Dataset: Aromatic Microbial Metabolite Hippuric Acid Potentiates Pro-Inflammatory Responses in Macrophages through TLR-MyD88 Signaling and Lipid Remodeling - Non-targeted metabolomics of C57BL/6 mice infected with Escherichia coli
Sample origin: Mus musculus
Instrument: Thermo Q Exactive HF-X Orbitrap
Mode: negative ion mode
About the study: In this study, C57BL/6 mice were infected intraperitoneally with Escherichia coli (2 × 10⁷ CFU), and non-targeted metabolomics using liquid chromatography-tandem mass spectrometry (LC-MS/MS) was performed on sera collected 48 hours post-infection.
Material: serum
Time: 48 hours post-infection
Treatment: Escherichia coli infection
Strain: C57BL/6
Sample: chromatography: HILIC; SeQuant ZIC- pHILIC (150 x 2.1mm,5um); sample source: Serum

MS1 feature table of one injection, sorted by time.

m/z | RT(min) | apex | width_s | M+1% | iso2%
325.1845 | 4.07 | 6.1e5 | 119 | - | -
89.0405 | 4.07 | 4.7e5 | 9 | - | -
265.1481 | 4.07 | 4.0e5 | 121 | - | -
202.0722 | 4.07 | 3.9e5 | 16 | - | -
149.0455 | 4.07 | 3.6e5 | 20 | - | -
172.9579 | 4.07 | 3.5e5 | 13 | - | -
231.0683 | 4.07 | 3.0e5 | 17 | - | -
107.0502 | 4.07 | 2.1e5 | 20 | - | -
223.0396 | 4.09 | 3.4e5 | 15 | - | -
528.2793 | 4.09 | 2.1e5 | 9 | - | -
91.0400 | 4.13 | 2.0e6 | 4 | - | -
333.1002 | 4.13 | 4.9e5 | 16 | - | -
112.0516 | 4.15 | 3.4e6 | 7 | - | -
160.0615 | 4.15 | 1.4e6 | 26 | 5 | -
303.2332 | 4.15 | 2.7e5 | 26 | - | -
111.0452 | 4.17 | 3.2e5 | 18 | - | -
357.1783 | 4.17 | 2.1e5 | 19 | - | -
157.1234 | 4.18 | 2.3e6 | 29 | - | -
253.2175 | 4.18 | 1.8e6 | 25 | 19 | -
269.0669 | 4.18 | 4.9e5 | 20 | - | -
258.9212 | 4.18 | 2.8e5 | 26 | - | -
301.2175 | 4.18 | 2.1e5 | 29 | - | -
104.0434 | 4.20 | 3.0e6 | 6 | - | -
152.0023 | 4.20 | 1.1e6 | 18 | - | -
327.2332 | 4.20 | 7.0e5 | 17 | 25 | -
89.0393 | 4.20 | 4.6e5 | 6 | - | -
116.0353 | 4.22 | 2.8e6 | 6 | - | -
89.0175 | 4.22 | 1.3e6 | 6 | - | -
221.0124 | 4.22 | 1.1e6 | 8 | - | -
269.2489 | 4.22 | 3.7e5 | 93 | - | -
319.2281 | 4.22 | 2.3e5 | 20 | - | -
105.0557 | 4.22 | 2.1e5 | 45 | - | -
91.0220 | 4.24 | 2.3e6 | 7 | - | -
89.0307 | 4.24 | 9.3e5 | 8 | - | -
213.0155 | 4.24 | 4.6e5 | 53 | - | -
297.1531 | 4.26 | 2.3e5 | 103 | - | -
297.2437 | 4.26 | 2.2e5 | 12 | - | -
138.0196 | 4.28 | 2.5e6 | 12 | - | -
140.9863 | 4.28 | 2.6e5 | 24 | - | -
219.0683 | 4.28 | 2.2e5 | 11 | - | -
695.4295 | 4.30 | 4.0e5 | 19 | - | -
74.0248 | 4.31 | 3.8e5 | 28 | - | -
188.0613 | 4.33 | 1.2e6 | 19 | - | -
512.2694 | 4.33 | 5.4e5 | 24 | - | -
126.9050 | 4.33 | 4.4e5 | 33 | - | -
249.0076 | 4.33 | 3.7e5 | 18 | - | -
91.0286 | 4.35 | 2.4e6 | 28 | - | -
89.0314 | 4.35 | 8.5e5 | 7 | - | -
498.2903 | 4.35 | 6.8e5 | 17 | 23 | -
187.0072 | 4.35 | 2.7e5 | 13 | - | -
89.0183 | 4.37 | 1.1e6 | 11 | - | -
818.5578 | 4.37 | 3.5e5 | 17 | 50 | -
146.0459 | 4.37 | 2.8e5 | 26 | - | -
87.0453 | 4.41 | 1.6e6 | 15 | - | -
89.0304 | 4.43 | 9.5e5 | 9 | - | -
279.1087 | 4.43 | 2.2e5 | 43 | - | -
71.0138 | 4.45 | 1.3e6 | 22 | - | -
129.0557 | 4.45 | 4.9e5 | 36 | - | -
524.2788 | 4.45 | 2.4e5 | 36 | - | -
104.0436 | 4.46 | 2.7e6 | 9 | - | -
85.9997 | 4.46 | 4.7e5 | 66 | - | -
72.9931 | 4.46 | 4.6e5 | 22 | - | -
103.0483 | 4.46 | 2.2e5 | 13 | - | -
87.0089 | 4.48 | 3.6e6 | 17 | - | -
138.0196 | 4.50 | 2.3e6 | 9 | - | -
76.9701 | 4.50 | 9.0e5 | 63 | - | -
233.0840 | 4.50 | 8.7e5 | 18 | - | -
235.0396 | 4.50 | 3.5e5 | 22 | - | -
232.0877 | 4.50 | 2.1e5 | 17 | - | -
87.0453 | 4.52 | 1.9e6 | 18 | - | -
515.2885 | 4.52 | 1.8e6 | 26 | 19 | -
221.0125 | 4.52 | 1.8e6 | 8 | - | -
188.0454 | 4.52 | 6.7e5 | 4 | - | -
311.1689 | 4.52 | 5.5e5 | 117 | - | -
172.9580 | 4.52 | 4.4e5 | 9 | - | -
516.2806 | 4.52 | 3.0e5 | 19 | - | -
172.9913 | 4.54 | 3.6e5 | 13 | - | -
582.3426 | 4.54 | 3.3e5 | 20 | 30 | -
494.3259 | 4.54 | 3.2e5 | 24 | - | -
122.0328 | 4.54 | 2.2e5 | 49 | - | -
141.0922 | 4.54 | 2.1e5 | 42 | - | -
239.0402 | 4.58 | 5.7e5 | 18 | - | -
585.3618 | 4.58 | 3.4e5 | 18 | - | -
89.0175 | 4.60 | 1.1e6 | 8 | - | -
89.0308 | 4.60 | 6.5e5 | 4 | - | -
89.0398 | 4.60 | 3.8e5 | 11 | - | -
628.3266 | 4.60 | 2.6e5 | 15 | 39 | -
164.0579 | 4.60 | 2.3e5 | 13 | - | -
463.2837 | 4.60 | 2.1e5 | 48 | - | -
459.2523 | 4.60 | 2.1e5 | 17 | 42 | -
112.9856 | 4.61 | 3.0e6 | 25 | - | -
104.0434 | 4.63 | 2.7e6 | 7 | - | -
237.0916 | 4.63 | 1.3e6 | 39 | 10 | -
306.0581 | 4.63 | 1.0e6 | 21 | - | -
91.0220 | 4.65 | 2.2e6 | 20 | - | -
409.2365 | 4.65 | 1.0e6 | 38 | 29 | -
557.3298 | 4.65 | 5.3e5 | 15 | 16 | -
90.0301 | 4.65 | 2.3e5 | 12 | - | -
387.1221 | 4.65 | 2.1e5 | 11 | - | -
443.0755 | 4.65 | 2.1e5 | 26 | - | -
89.0307 | 4.67 | 8.1e5 | 4 | - | -
341.0799 | 4.67 | 7.7e5 | 20 | 11 | -
581.3301 | 4.67 | 3.6e5 | 17 | - | -
340.0837 | 4.67 | 2.2e5 | 21 | - | -
464.2786 | 4.67 | 2.0e5 | 37 | - | -
103.0421 | 4.69 | 5.2e5 | 16 | - | -
151.0401 | 4.69 | 3.7e5 | 84 | - | -
93.0014 | 4.69 | 3.6e5 | 181 | - | -
137.9866 | 4.69 | 3.3e5 | 40 | - | -
265.0444 | 4.71 | 3.7e5 | 21 | - | -
157.1234 | 4.75 | 2.4e6 | 27 | - | -
191.0198 | 4.75 | 2.3e6 | 31 | - | -
87.0088 | 4.75 | 2.2e6 | 19 | - | -
110.0247 | 4.75 | 5.3e5 | 21 | - | -
152.0353 | 4.75 | 4.6e5 | 100 | - | -
196.0252 | 4.75 | 4.0e5 | 102 | - | -
185.1548 | 4.75 | 3.8e5 | 188 | - | -
399.0795 | 4.75 | 2.6e5 | 15 | - | -
481.1613 | 4.75 | 2.0e5 | 17 | - | -
372.1051 | 4.76 | 3.2e6 | 20 | 18 | -
129.0193 | 4.76 | 1.7e6 | 66 | - | -
495.1182 | 4.76 | 9.7e5 | 15 | 22 | -
279.0391 | 4.76 | 4.0e5 | 21 | - | -
134.0491 | 4.76 | 3.9e5 | 9 | - | -
213.0154 | 4.76 | 3.4e5 | 12 | - | -
487.1324 | 4.76 | 3.2e5 | 15 | - | -
79.9574 | 4.76 | 2.8e5 | 7 | - | -
454.1507 | 4.78 | 5.6e5 | 21 | - | -
494.1219 | 4.78 | 3.1e5 | 10 | - | -
88.7803 | 4.78 | 3.0e5 | 17 | - | -
200.0566 | 4.78 | 2.2e5 | 17 | - | -
394.0869 | 4.80 | 3.3e5 | 13 | - | -
130.0395 | 4.80 | 2.9e5 | 49 | - | -
84.0091 | 4.82 | 1.5e6 | 17 | - | -
89.0175 | 4.82 | 9.7e5 | 6 | - | -
245.0780 | 4.82 | 6.6e5 | 18 | - | -
134.0490 | 4.82 | 4.6e5 | 8 | - | -
91.0220 | 4.84 | 2.3e6 | 9 | - | -
155.0098 | 4.84 | 2.2e6 | 35 | 6 | -
425.0138 | 4.84 | 3.7e5 | 25 | - | -
89.0092 | 4.84 | 3.2e5 | 8 | - | -
144.1111 | 4.84 | 2.6e5 | 145 | - | -
166.0512 | 4.84 | 2.3e5 | 31 | - | -
89.0371 | 4.84 | 2.1e5 | 11 | - | -
369.0612 | 4.88 | 3.9e6 | 19 | 12 | 5
112.9856 | 4.88 | 3.3e6 | 9 | - | -
191.0198 | 4.88 | 2.3e6 | 6 | - | -
79.9574 | 4.88 | 4.3e5 | 7 | - | -
126.9956 | 4.88 | 2.1e5 | 36 | - | -
135.9709 | 4.89 | 5.0e5 | 120 | - | -
91.0220 | 4.93 | 2.2e6 | 11 | - | -
116.9285 | 4.93 | 5.4e5 | 90 | - | -
221.0124 | 4.93 | 4.4e5 | 8 | - | -
110.0359 | 4.93 | 3.9e5 | 21 | - | -
128.0324 | 4.93 | 3.6e5 | 13 | - | -
336.0795 | 4.93 | 2.9e5 | 34 | - | -
89.0092 | 4.93 | 2.5e5 | 11 | - | -
84.0091 | 4.97 | 1.5e6 | 10 | - | -
79.9574 | 4.97 | 5.3e5 | 13 | - | -
217.0526 | 4.97 | 3.5e5 | 17 | - | -
106.9808 | 4.97 | 2.5e5 | 18 | - | -
164.0717 | 4.99 | 3.5e6 | 6 | - | -
87.0452 | 5.03 | 1.7e6 | 4 | - | -
213.0154 | 5.04 | 3.9e5 | 15 | - | -
91.0400 | 5.06 | 1.6e6 | 7 | - | -
239.1403 | 5.06 | 6.4e5 | 190 | - | -
126.0608 | 5.08 | 2.4e5 | 9 | - | -
101.0608 | 5.12 | 1.5e6 | 7 | - | -
143.1077 | 5.14 | 2.6e6 | 13 | - | -
146.0459 | 5.14 | 1.7e6 | 7 | - | -
157.1234 | 5.18 | 2.2e6 | 7 | - | -
129.0386 | 5.18 | 2.1e6 | 12 | - | -
235.1705 | 5.18 | 7.0e5 | 211 | - | -
193.0718 | 5.18 | 6.4e5 | 26 | - | -
213.0155 | 5.18 | 4.4e5 | 16 | - | -
150.0172 | 5.18 | 4.0e5 | 48 | - | -
128.0326 | 5.18 | 3.4e5 | 9 | - | -
279.0600 | 5.18 | 3.4e5 | 43 | - | -
79.9574 | 5.18 | 3.2e5 | 12 | - | -
112.9856 | 5.19 | 3.0e6 | 15 | - | -
91.0221 | 5.19 | 2.2e6 | 11 | - | -
115.0764 | 5.19 | 2.1e6 | 95 | - | -
191.0198 | 5.19 | 1.9e6 | 6 | - | -
154.0874 | 5.19 | 5.9e5 | 142 | - | -
249.0076 | 5.19 | 4.9e5 | 22 | - | -
205.1599 | 5.19 | 2.4e5 | 134 | - | -
157.1234 | 5.21 | 2.6e6 | 4 | - | -
138.0196 | 5.21 | 2.6e6 | 11 | - | -
101.0608 | 5.21 | 1.8e6 | 12 | - | -
163.1129 | 5.21 | 1.2e6 | 142 | - | -
166.9937 | 5.21 | 6.4e5 | 151 | - | -
126.0196 | 5.21 | 2.8e5 | 43 | - | -
147.0452 | 5.29 | 1.2e6 | 9 | - | -
164.0676 | 5.29 | 3.6e5 | 9 | - | -
143.1077 | 5.31 | 2.7e6 | 21 | - | -
91.0221 | 5.31 | 2.1e6 | 8 | - | -
144.0302 | 5.31 | 7.1e5 | 46 | - | -
146.0459 | 5.33 | 3.1e6 | 27 | 5 | -
129.0193 | 5.33 | 1.9e6 | 11 | - | -
339.1233 | 5.33 | 5.7e5 | 54 | - | -
134.0491 | 5.33 | 4.3e5 | 16 | - | -
201.1133 | 5.33 | 2.8e5 | 32 | - | -
128.0380 | 5.33 | 2.7e5 | 27 | - | -
237.1247 | 5.34 | 3.5e6 | 166 | 13 | -
138.0197 | 5.34 | 2.6e6 | 15 | - | -
121.0295 | 5.36 | 2.2e6 | 17 | - | -
164.0679 | 5.36 | 4.7e5 | 20 | - | -
112.9856 | 5.38 | 2.8e6 | 9 | - | -
115.0764 | 5.38 | 1.9e6 | 15 | - | -
147.0452 | 5.38 | 1.7e6 | 9 | 8 | -
101.0608 | 5.38 | 1.6e6 | 6 | - | -
85.0295 | 5.38 | 1.0e6 | 11 | 6 | -
76.9701 | 5.38 | 9.2e5 | 75 | - | -
307.0844 | 5.38 | 6.1e5 | 15 | - | -
128.0383 | 5.38 | 2.5e5 | 13 | - | -
315.0965 | 5.38 | 2.2e5 | 21 | - | -
123.9020 | 5.38 | 2.0e5 | 63 | - | -
129.0386 | 5.40 | 1.9e6 | 12 | - | -
173.0956 | 5.40 | 7.1e5 | 21 | - | -
131.0349 | 5.40 | 6.8e5 | 25 | - | -
302.0007 | 5.40 | 4.0e5 | 29 | - | -
217.0831 | 5.40 | 3.3e5 | 45 | - | -
128.0331 | 5.40 | 2.8e5 | 8 | - | -
79.9574 | 5.40 | 2.4e5 | 9 | - | -
244.1192 | 5.40 | 2.3e5 | 41 | - | -
336.8986 | 5.40 | 2.3e5 | 39 | - | -
165.0688 | 5.40 | 2.0e5 | 18 | - | -
87.0452 | 5.42 | 2.2e6 | 29 | - | -
147.0299 | 5.42 | 2.1e5 | 22 | - | -
247.0632 | 5.44 | 2.4e6 | 4 | - | -
187.0420 | 5.44 | 1.2e6 | 4 | - | -
172.9579 | 5.44 | 9.8e5 | 4 | - | -
246.0668 | 5.44 | 5.4e5 | 4 | - | -
233.0476 | 5.44 | 3.3e5 | 6 | - | -
232.9248 | 5.44 | 3.1e5 | 4 | - | -
186.0456 | 5.44 | 2.8e5 | 7 | - | -
277.0738 | 5.44 | 2.7e5 | 4 | - | -
173.0262 | 5.44 | 2.2e5 | 11 | - | -
164.0771 | 5.46 | 2.1e5 | 16 | - | -
219.1756 | 5.48 | 3.9e6 | 16 | - | -
84.0091 | 5.48 | 1.5e6 | 7 | - | -
213.0155 | 5.48 | 3.1e5 | 30 | - | -
129.0193 | 5.49 | 1.9e6 | 9 | - | -
189.0406 | 5.49 | 1.5e6 | 38 | - | -
171.1391 | 5.49 | 1.5e6 | 15 | - | -
191.0198 | 5.51 | 1.9e6 | 17 | - | -
138.0197 | 5.53 | 2.5e6 | 6 | - | -
121.0295 | 5.53 | 2.0e6 | 7 | - | -
170.9969 | 5.53 | 7.9e5 | 102 | - | -
91.0221 | 5.55 | 2.2e6 | 16 | 4 | -
115.0764 | 5.55 | 2.0e6 | 6 | - | -
187.0725 | 5.57 | 3.0e6 | 15 | - | -
196.0728 | 5.59 | 4.7e5 | 42 | - | -
111.0200 | 5.61 | 1.4e6 | 17 | - | -
87.0088 | 5.61 | 1.3e6 | 25 | - | -
157.1236 | 5.63 | 2.0e6 | 10 | - | -
80.9168 | 5.63 | 7.4e5 | 5 | - | -
194.9059 | 5.63 | 2.7e5 | 34 | - | -
110.0360 | 5.63 | 2.7e5 | 18 | - | -
372.9710 | 5.63 | 2.6e5 | 34 | - | -
101.0608 | 5.64 | 1.6e6 | 18 | - | -
73.0295 | 5.64 | 1.0e6 | 85 | - | -
84.0091 | 5.66 | 1.6e6 | 17 | - | -
226.0835 | 5.66 | 4.4e5 | 17 | 7 | -
191.0198 | 5.68 | 1.7e6 | 6 | - | -
171.1391 | 5.70 | 1.4e6 | 18 | - | -
219.1756 | 5.72 | 4.0e6 | 9 | - | -
140.9193 | 5.74 | 2.1e6 | 6 | - | -
130.0873 | 5.74 | 1.9e6 | 5 | - | -
116.0717 | 5.76 | 1.0e6 | 7 | - | -
91.0221 | 5.78 | 2.4e6 | 10 | - | -
322.9886 | 5.78 | 9.4e5 | 17 | 9 | 101
130.0873 | 5.80 | 4.2e6 | 3 | - | -
143.1077 | 5.83 | 2.4e6 | 63 | - | -
87.0452 | 5.85 | 1.6e6 | 27 | - | -
137.1045 | 5.85 | 1.0e6 | 6 | - | -
75.0088 | 5.87 | 3.9e6 | 36 | - | -
124.9913 | 5.87 | 1.1e6 | 5 | - | -
219.1756 | 5.89 | 4.2e6 | 38 | - | -
138.0197 | 5.89 | 2.7e6 | 25 | - | -
157.1235 | 5.89 | 2.3e6 | 8 | - | -
191.0199 | 5.89 | 1.4e6 | 16 | - | -
514.2851 | 5.89 | 4.0e5 | 5 | - | -
909.4674 | 5.89 | 3.0e5 | 29 | 87 | -
85.0295 | 5.91 | 6.6e5 | 32 | 6 | -
116.0717 | 5.93 | 3.3e6 | 9 | - | -
145.0618 | 5.93 | 2.2e5 | 47 | - | -
91.0221 | 5.96 | 2.1e6 | 7 | - | -
121.0295 | 5.96 | 1.8e6 | 4 | - | -
180.8422 | 5.98 | 2.2e5 | 30 | - | -
187.0725 | 6.00 | 3.0e6 | 25 | 7 | -
101.0608 | 6.00 | 1.4e6 | 12 | - | -
266.9988 | 6.00 | 9.8e5 | 24 | 9 | 95
169.0983 | 6.00 | 9.3e5 | 89 | - | -
252.9355 | 6.00 | 7.0e5 | 39 | 9 | 101
197.9959 | 6.00 | 4.1e5 | 20 | - | -
195.9979 | 6.00 | 3.4e5 | 20 | - | -
99.0452 | 6.00 | 2.7e5 | 24 | - | -
363.9592 | 6.00 | 2.5e5 | 21 | - | -
178.8442 | 6.00 | 2.3e5 | 27 | - | -
230.9698 | 6.00 | 2.1e5 | 24 | - | -
116.0717 | 6.02 | 3.5e6 | 11 | 5 | -
264.1090 | 6.04 | 7.0e5 | 20 | 12 | -
121.0295 | 6.06 | 1.7e6 | 6 | - | -
76.9701 | 6.06 | 9.3e5 | 18 | - | -
136.1011 | 6.06 | 2.5e5 | 19 | - | -
124.9914 | 6.08 | 1.1e6 | 18 | - | -
202.1086 | 6.08 | 6.7e5 | 21 | 15 | -
158.1186 | 6.08 | 3.4e5 | 21 | - | -
204.0878 | 6.08 | 3.1e5 | 20 | - | -
244.9680 | 6.08 | 2.2e5 | 21 | - | -
160.0979 | 6.10 | 3.3e5 | 21 | - | -
169.8496 | 6.11 | 3.5e5 | 44 | - | -
101.0608 | 6.13 | 1.2e6 | 6 | - | -
168.0501 | 6.17 | 5.0e5 | 183 | - | -
129.0921 | 6.19 | 8.2e5 | 71 | 13 | 7
174.9567 | 6.19 | 2.3e5 | 30 | - | -
180.8271 | 6.19 | 2.3e5 | 18 | - | -
80.9181 | 6.21 | 3.0e5 | 21 | - | -
296.6865 | 6.23 | 1.7e6 | 6 | 5 | 28
294.6885 | 6.23 | 1.7e6 | 5 | - | -
103.0401 | 6.23 | 1.1e6 | 41 | - | -
292.6906 | 6.23 | 5.6e5 | 6 | - | -
375.6051 | 6.23 | 3.7e5 | 5 | - | -
373.6069 | 6.23 | 2.7e5 | 5 | - | -
222.7650 | 6.23 | 2.7e5 | 33 | - | -
167.8516 | 6.23 | 2.5e5 | 44 | - | -
224.7630 | 6.23 | 2.1e5 | 33 | - | -
267.0737 | 6.25 | 6.0e5 | 16 | 15 | -
182.8250 | 6.25 | 5.0e5 | 14 | - | -
292.0050 | 6.25 | 4.9e5 | 39 | - | -
100.9856 | 6.25 | 3.2e5 | 172 | - | -
184.8230 | 6.25 | 2.2e5 | 15 | - | -
290.0070 | 6.26 | 5.0e5 | 36 | - | -
189.0042 | 6.26 | 4.5e5 | 23 | - | -
268.9305 | 6.26 | 2.8e5 | 24 | - | -
151.0261 | 6.28 | 7.5e5 | 6 | - | -
138.0197 | 6.30 | 2.5e6 | 10 | - | -
152.9959 | 6.30 | 2.2e6 | 14 | - | -
270.9285 | 6.30 | 2.6e5 | 19 | - | -
252.8843 | 6.32 | 2.9e6 | 46 | - | -
129.0194 | 6.32 | 2.2e6 | 15 | - | -
174.9567 | 6.32 | 2.6e5 | 8 | - | -
171.1391 | 6.34 | 1.2e6 | 11 | - | -
270.9462 | 6.38 | 2.3e6 | 35 | - | -
272.9441 | 6.38 | 2.2e6 | 36 | - | -
294.6885 | 6.38 | 3.8e5 | 7 | - | -
230.9524 | 6.38 | 2.3e5 | 17 | - | -
232.9504 | 6.40 | 2.4e5 | 18 | - | -
121.0295 | 6.41 | 1.8e6 | 20 | - | -
87.0452 | 6.41 | 1.4e6 | 19 | - | -
101.0608 | 6.41 | 1.3e6 | 9 | - | -
148.0438 | 6.41 | 7.9e5 | 3 | - | -
174.9567 | 6.41 | 2.9e5 | 6 | - | -
91.0221 | 6.47 | 2.1e6 | 17 | 3 | -
151.0261 | 6.47 | 1.6e6 | 12 | 5 | -
242.9875 | 6.47 | 1.4e6 | 15 | - | -
123.9020 | 6.49 | 2.4e5 | 16 | - | -
96.9698 | 6.51 | 3.2e6 | 6 | - | -
138.0196 | 6.51 | 2.7e6 | 8 | - | -
191.0198 | 6.51 | 2.5e6 | 25 | - | -
128.0353 | 6.51 | 2.0e6 | 6 | - | -
101.0608 | 6.51 | 1.4e6 | 8 | - | -
244.9855 | 6.51 | 1.2e6 | 16 | - | -
345.0124 | 6.51 | 2.5e5 | 14 | - | -
199.0380 | 6.55 | 3.3e6 | 6 | 7 | -
154.0576 | 6.55 | 1.4e6 | 7 | - | -
208.9859 | 6.58 | 1.2e6 | 7 | - | -
233.1548 | 6.58 | 3.2e5 | 252 | - | -
219.1756 | 6.60 | 3.7e6 | 27 | - | -
128.0353 | 6.60 | 1.9e6 | 7 | - | -
199.0379 | 6.62 | 3.3e6 | 19 | 7 | 28
171.1391 | 6.62 | 1.1e6 | 53 | - | -
328.1573 | 6.64 | 5.9e5 | 9 | 25 | -
84.0091 | 6.66 | 1.7e6 | 35 | - | -
121.0295 | 6.66 | 1.7e6 | 33 | - | -
657.3230 | 6.66 | 6.8e5 | 10 | 30 | -
160.8420 | 6.66 | 4.0e5 | 9 | - | -
191.0199 | 6.68 | 3.4e6 | 10 | - | -
154.0576 | 6.68 | 2.5e6 | 16 | - | -
91.0221 | 6.68 | 1.8e6 | 9 | - | -
76.9701 | 6.68 | 1.1e6 | 53 | - | -
332.8596 | 6.68 | 6.4e5 | 41 | - | -
330.8617 | 6.68 | 6.0e5 | 42 | - | -
258.0751 | 6.68 | 3.4e5 | 15 | - | -
302.0247 | 6.68 | 2.2e5 | 11 | - | -
216.0991 | 6.68 | 2.1e5 | 19 | - | -
254.8822 | 6.70 | 3.0e6 | 46 | - | -
179.0211 | 6.70 | 1.3e6 | 34 | 6 | -
196.0650 | 6.70 | 1.1e6 | 11 | - | -
300.0090 | 6.70 | 8.6e5 | 18 | - | -
372.9710 | 6.70 | 6.5e5 | 41 | - | -
253.8839 | 6.70 | 2.8e5 | 45 | 23 | -
302.0070 | 6.72 | 8.0e5 | 19 | - | -
84.0091 | 6.73 | 1.7e6 | 14 | - | -
137.9866 | 6.73 | 4.4e5 | 39 | - | -
199.0977 | 6.75 | 7.5e5 | 14 | 12 | -
91.0221 | 6.77 | 1.9e6 | 11 | - | -
308.0778 | 6.77 | 1.2e6 | 23 | 15 | -
147.0299 | 6.77 | 7.5e5 | 32 | - | -
